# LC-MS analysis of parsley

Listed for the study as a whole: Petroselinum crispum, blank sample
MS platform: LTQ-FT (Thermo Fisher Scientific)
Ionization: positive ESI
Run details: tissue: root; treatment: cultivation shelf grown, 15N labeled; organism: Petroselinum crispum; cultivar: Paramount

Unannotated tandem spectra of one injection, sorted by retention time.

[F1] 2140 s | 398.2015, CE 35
5-25%: m/z 131.0531,161.1110,183.0285,295.9721,312.7579,362.7747,380.3045
25-60%: m/z 201.0326,258.7528,381.1579
60-100%: m/z 162.9589,219.0325,237.1341,295.0367

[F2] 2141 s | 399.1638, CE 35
5-25%: m/z 131.0960,183.0255,258.1101,295.9644,312.7917,362.9122
25-60%: m/z 200.9944,258.9329,294.3101,381.1643
60-100%: m/z 163.1121,219.0276,237.1919,295.0680

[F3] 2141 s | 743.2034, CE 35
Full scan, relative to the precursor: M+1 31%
5-25%: m/z 593.4148,660.9040,683.5982
25-60%: m/z 612.5168,626.4127,681.8040,703.2328,708.7717,725.6409,733.6962
60-100%: m/z 287.1423,449.2652,706.0389,725.0168

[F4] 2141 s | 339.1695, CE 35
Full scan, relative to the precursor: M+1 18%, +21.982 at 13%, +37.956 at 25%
0-5%: m/z 293.1857,330.0693
5-25%: m/z 127.0674,129.0350,171.0860,235.1093
25-60%: m/z 145.0424,189.0666,279.2172,321.2971
60-100%: m/z 163.0607,177.0931,249.1683

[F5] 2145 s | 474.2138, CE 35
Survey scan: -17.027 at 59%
5-25%: m/z 189.1061,207.0968,243.0828,261.1603,294.9255,296.9315,309.1365,312.1354,326.1915,344.1829
25-60%: m/z 147.0330,326.8801
60-100%: m/z 164.9608,279.0543

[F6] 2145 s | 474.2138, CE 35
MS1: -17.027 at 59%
5-25%: m/z 189.0054,258.8157,261.1133,280.1801,295.0648,296.9435,345.1696,459.1847
25-60%: m/z 146.9687,207.0581,308.9318,326.7148
60-100%: m/z 164.9943,279.0550

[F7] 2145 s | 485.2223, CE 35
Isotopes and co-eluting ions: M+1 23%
5-25%: m/z 146.9144,305.0759,306.0759,309.1299,310.0839,321.8513,323.7065,340.2055,356.2747,363.3546
25-60%: m/z 320.8839,339.1989,468.3437
60-100%: m/z 467.3349

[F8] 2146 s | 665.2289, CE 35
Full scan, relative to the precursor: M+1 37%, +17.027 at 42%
5-25%: m/z 452.7538,489.5877,501.0863,559.4401,588.9727
25-60%: m/z 535.1620,538.7249,579.2688,621.6325,629.1785,646.4906,654.0944
60-100%: m/z 503.3557,647.4405

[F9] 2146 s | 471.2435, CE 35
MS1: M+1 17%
5-25%: m/z 176.8967,221.0191,291.1581,320.6922,349.3244,362.9943,434.4019,435.2032,449.8266
25-60%: m/z 309.2471,339.1164,452.6740
60-100%: m/z 427.2708,453.3322

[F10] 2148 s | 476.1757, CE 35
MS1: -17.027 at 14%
5-25%: m/z 150.1618,243.1104,259.1959,261.0889,296.9044,312.1059,344.2889
25-60%: m/z 147.0336,189.0332,207.1205,309.0859,326.8604
60-100%: m/z 164.9687,279.1275

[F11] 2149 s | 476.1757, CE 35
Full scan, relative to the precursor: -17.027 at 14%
5-25%: m/z 188.9857,207.0293,243.1900,258.8745,261.1064,294.9774,296.9714,311.9916,326.0471
25-60%: m/z 146.9880,164.9709,308.9283,326.7896
60-100%: m/z 279.0953

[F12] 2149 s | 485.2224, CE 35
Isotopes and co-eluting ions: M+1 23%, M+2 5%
5-25%: m/z 147.0143,303.0036,305.9242,308.8282,321.9500,339.9025,408.1896,422.2329,449.3342,473.9600
25-60%: m/z 320.8058,338.8979,468.3737
60-100%: m/z 467.3816

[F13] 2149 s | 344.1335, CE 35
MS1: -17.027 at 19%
5-25%: m/z 180.0264,181.8951,309.1151
60-100%: m/z 147.0045,164.9838

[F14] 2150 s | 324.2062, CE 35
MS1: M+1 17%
0-5%: m/z 212.1370
60-100%: m/z 268.1696

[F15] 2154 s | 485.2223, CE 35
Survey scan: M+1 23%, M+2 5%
5-25%: m/z 145.1320,147.1741,162.9332,323.2852,339.7681,354.7490,420.4532,440.4395,449.2910
25-60%: m/z 308.9928,322.1683
60-100%: m/z 320.9330,467.2895,468.3922

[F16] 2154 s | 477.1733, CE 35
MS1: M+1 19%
5-25%: m/z 243.0450,261.1006,295.0620,296.8649,308.3731,326.0839,345.1021
25-60%: m/z 147.0274,189.1004,207.0904,309.0353,326.8482
60-100%: m/z 165.0570,279.0595

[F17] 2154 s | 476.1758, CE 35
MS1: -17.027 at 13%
5-25%: m/z 188.9980,207.0526,243.1139,261.1116,294.9028,296.9803,312.1320,344.2667,457.2633
25-60%: m/z 147.0282,164.9572,309.0581,326.6978
60-100%: m/z 279.0501

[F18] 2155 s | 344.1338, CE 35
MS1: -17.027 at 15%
0-5%: m/z 308.2737
5-25%: m/z 180.0286,181.9476,308.9363
60-100%: m/z 146.9991,165.0602

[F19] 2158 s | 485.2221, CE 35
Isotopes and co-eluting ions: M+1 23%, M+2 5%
5-25%: m/z 145.0144,303.0586,322.7590,338.3530,355.1786,466.4526
25-60%: m/z 146.9541,163.0324,305.1425,308.8533,320.3509,467.1940
60-100%: m/z 321.0286,339.0726

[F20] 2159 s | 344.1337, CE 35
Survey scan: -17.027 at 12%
5-25%: m/z 180.0395,181.9860,309.0336
60-100%: m/z 147.0580,165.0089

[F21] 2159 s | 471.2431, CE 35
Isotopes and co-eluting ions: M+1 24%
5-25%: m/z 305.1469,348.9596,368.9561,390.2817,421.9752,435.2918,451.1218,461.8670
25-60%: m/z 159.1433,176.9545,309.1272,383.3037
60-100%: m/z 338.9767,453.2923

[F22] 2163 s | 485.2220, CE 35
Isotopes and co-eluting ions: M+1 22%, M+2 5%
5-25%: m/z 145.0432,162.8400,303.0475,308.2127,320.2103,322.7349,355.2505,449.3304,467.1837
25-60%: m/z 147.0236,305.2711,308.9315
60-100%: m/z 321.0074,338.8640

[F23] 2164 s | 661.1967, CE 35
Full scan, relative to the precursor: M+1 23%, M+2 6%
5-25%: m/z 201.1120,219.0825,278.8895,389.2627,393.0959,449.1769,466.8038,485.0903,579.5751,607.2670,617.3118,642.6713,643.2881
60-100%: m/z 237.1038

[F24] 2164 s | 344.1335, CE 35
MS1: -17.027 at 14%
5-25%: m/z 148.0555,166.0537,180.1037,181.0049,183.0443,308.9763,327.1322
60-100%: m/z 146.9853,164.9877

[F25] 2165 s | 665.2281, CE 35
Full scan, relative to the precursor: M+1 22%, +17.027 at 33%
5-25%: m/z 284.8130,519.8513,575.3334,599.1538,628.3618
25-60%: m/z 502.3382,530.2370,596.0401,621.4708,647.5089,653.3209
60-100%: m/z 503.1013,548.3947,646.7862

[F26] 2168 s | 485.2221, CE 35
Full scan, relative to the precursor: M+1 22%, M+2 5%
5-25%: m/z 158.8964,162.9447,302.8636,309.0741,320.1437,322.6562,338.2303,449.4135
25-60%: m/z 146.9304,305.1009,355.2631,467.3105
60-100%: m/z 321.0132,338.9979

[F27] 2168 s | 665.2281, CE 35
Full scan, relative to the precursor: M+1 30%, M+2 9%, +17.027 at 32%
5-25%: m/z 516.1091,647.4996,652.9185
25-60%: m/z 481.2633,501.8687,530.4108,535.3334,547.3108,617.4680,621.3540,630.8715,646.8524
60-100%: m/z 503.1684,548.4632

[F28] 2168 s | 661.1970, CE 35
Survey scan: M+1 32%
5-25%: m/z 205.0395,219.1253,279.1284,345.1365,389.1118,449.4155,481.3437,485.3889,497.3583,499.2694,642.5129,643.3475,644.5962
60-100%: m/z 237.0611

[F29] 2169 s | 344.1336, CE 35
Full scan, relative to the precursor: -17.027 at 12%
0-5%: m/z 180.0053,181.9710,327.1869
5-25%: m/z 148.1164,165.9795,181.0197,182.9786,308.8732
60-100%: m/z 146.9641,164.9842

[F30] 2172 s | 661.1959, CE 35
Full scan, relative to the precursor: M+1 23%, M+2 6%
5-25%: m/z 278.9919,406.7336,422.8716,467.1241,485.4153,504.5090,529.5815,564.2773,571.4415,616.9529,625.3840,643.2233
25-60%: m/z 642.3656
60-100%: m/z 237.1242
